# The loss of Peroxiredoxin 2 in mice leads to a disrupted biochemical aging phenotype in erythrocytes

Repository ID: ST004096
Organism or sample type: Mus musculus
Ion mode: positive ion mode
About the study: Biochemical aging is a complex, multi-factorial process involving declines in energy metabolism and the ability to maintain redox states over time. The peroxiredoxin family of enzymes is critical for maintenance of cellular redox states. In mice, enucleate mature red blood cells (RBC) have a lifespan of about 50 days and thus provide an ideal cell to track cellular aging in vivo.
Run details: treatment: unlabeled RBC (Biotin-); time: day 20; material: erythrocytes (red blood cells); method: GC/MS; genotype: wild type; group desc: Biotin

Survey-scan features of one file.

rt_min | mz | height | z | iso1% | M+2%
6.76 | 186.2 | 9.6e4 | - | - | -
6.76 | 412.3 | 9.2e4 | - | - | -
6.76 | 229.1 | 9.1e4 | - | - | -
6.76 | 411.2 | 8.7e4 | - | - | -
6.76 | 132.9 | 8.3e4 | - | - | -
6.76 | 189.4 | 8.2e4 | - | - | -
6.76 | 300.3 | 7.9e4 | - | - | -
6.76 | 59.2 | 7.1e4 | - | - | -
6.76 | 149.2 | 7.1e4 | - | - | -
6.76 | 69.0 | 1.2e5 | - | - | -
6.76 | 280.5 | 1.1e5 | - | - | -
6.76 | 211.1 | 1.0e5 | - | - | -
6.76 | 58.1 | 8.6e4 | - | - | -
6.76 | 116.9 | 7.3e4 | - | - | -
6.76 | 210.2 | 6.9e4 | - | - | -
6.77 | 72.1 | 2.5e5 | - | - | -
6.77 | 248.2 | 6.4e4 | - | - | -
6.77 | 281.2 | 2.1e5 | - | - | -
6.77 | 296.1 | 1.5e5 | - | - | -
6.77 | 205.4 | 1.3e5 | - | - | -
6.77 | 249.1 | 1.2e5 | - | - | -
6.77 | 297.2 | 1.2e5 | - | - | -
6.77 | 58.8 | 6.8e4 | - | - | -
6.78 | 279.1 | 2.6e5 | - | - | -
6.78 | 299.1 | 2.6e5 | 1 | 24 | 20
6.78 | 77.0 | 2.3e5 | - | - | -
6.78 | 168.2 | 1.7e5 | - | - | -
6.78 | 191.1 | 1.6e5 | - | - | -
6.78 | 100.1 | 1.4e5 | - | - | -
6.78 | 192.1 | 1.3e5 | - | - | -
6.78 | 298.0 | 1.2e5 | - | - | -
6.78 | 280.1 | 1.2e5 | - | - | -
6.78 | 221.2 | 1.1e5 | - | - | -
6.78 | 232.2 | 8.0e4 | - | - | -
6.78 | 265.0 | 7.7e4 | - | - | -
6.78 | 267.1 | 6.5e4 | - | - | -
6.78 | 188.2 | 8.5e4 | - | - | -
6.78 | 144.4 | 6.7e4 | - | - | -
6.79 | 186.3 | 8.0e4 | - | - | -
6.81 | 76.0 | 6.5e4 | - | - | -
6.82 | 85.6 | 1.3e5 | - | - | -
6.82 | 86.2 | 2.0e5 | - | - | -
6.84 | 281.0 | 1.0e5 | - | - | -
6.84 | 146.2 | 7.5e4 | - | - | -
6.84 | 132.9 | 6.1e4 | - | - | -
6.85 | 66.1 | 6.1e4 | - | - | -
6.85 | 133.2 | 7.6e4 | - | - | -
6.86 | 96.1 | 6.7e4 | - | - | -
6.86 | 58.1 | 6.6e4 | - | - | -
6.86 | 209.2 | 8.0e4 | - | - | -
6.87 | 56.1 | 6.8e4 | - | - | -
6.87 | 221.1 | 1.0e5 | - | - | -
6.88 | 144.0 | 6.0e4 | - | - | -
6.89 | 76.0 | 7.8e4 | - | - | -
6.91 | 189.2 | 9.0e4 | - | - | -
6.91 | 202.8 | 7.1e4 | - | - | -
6.91 | 201.3 | 6.2e4 | - | - | -
6.91 | 278.2 | 2.8e5 | 1 | 31 | 17
6.91 | 133.1 | 2.3e5 | - | - | -
6.91 | 132.2 | 1.4e5 | - | - | -
6.91 | 216.3 | 1.4e5 | - | - | -
6.91 | 116.1 | 1.2e5 | - | - | -
6.91 | 117.0 | 1.2e5 | - | - | -
6.91 | 131.2 | 1.1e5 | - | - | -
6.91 | 306.3 | 6.9e4 | - | - | -
6.91 | 130.2 | 6.9e4 | - | - | -
6.91 | 221.1 | 6.3e4 | - | - | -
6.92 | 203.3 | 2.8e5 | - | - | -
6.92 | 216.9 | 2.1e5 | - | - | -
6.92 | 59.1 | 1.7e5 | - | - | -
6.92 | 113.2 | 1.3e5 | - | - | -
6.92 | 70.3 | 9.7e4 | - | - | -
6.92 | 114.3 | 9.4e4 | - | - | -
6.92 | 254.8 | 8.9e4 | - | - | -
6.92 | 58.2 | 8.8e4 | - | - | -
6.92 | 115.2 | 8.0e4 | - | - | -
6.92 | 99.2 | 6.8e4 | - | - | -
6.92 | 201.8 | 6.6e4 | - | - | -
6.92 | 103.0 | 6.6e4 | - | - | -
6.92 | 57.1 | 6.6e4 | - | - | -
6.92 | 190.1 | 6.2e4 | - | - | -
6.92 | 240.2 | 2.4e5 | - | - | -
6.92 | 208.1 | 1.6e5 | - | - | -
6.92 | 257.2 | 1.2e5 | - | - | -
6.92 | 258.2 | 6.5e4 | 1 | 22 | -
6.92 | 61.1 | 6.5e4 | - | - | -
6.92 | 167.0 | 6.4e4 | - | - | -
6.92 | 86.2 | 6.4e4 | - | - | -
6.92 | 169.2 | 6.5e4 | - | - | -
6.93 | 192.2 | 7.7e4 | - | - | -
6.94 | 78.2 | 7.4e4 | - | - | -
6.96 | 221.1 | 7.2e4 | - | - | -
6.96 | 198.3 | 6.3e4 | - | - | -
6.97 | 281.4 | 8.9e4 | - | - | -
6.97 | 120.0 | 6.9e4 | - | - | -
6.98 | 156.0 | 7.2e4 | - | - | -
6.99 | 96.1 | 7.9e4 | - | - | -
6.99 | 149.1 | 7.6e4 | - | - | -
7.02 | 193.1 | 6.3e4 | - | - | -
7.03 | 95.9 | 6.5e4 | - | - | -
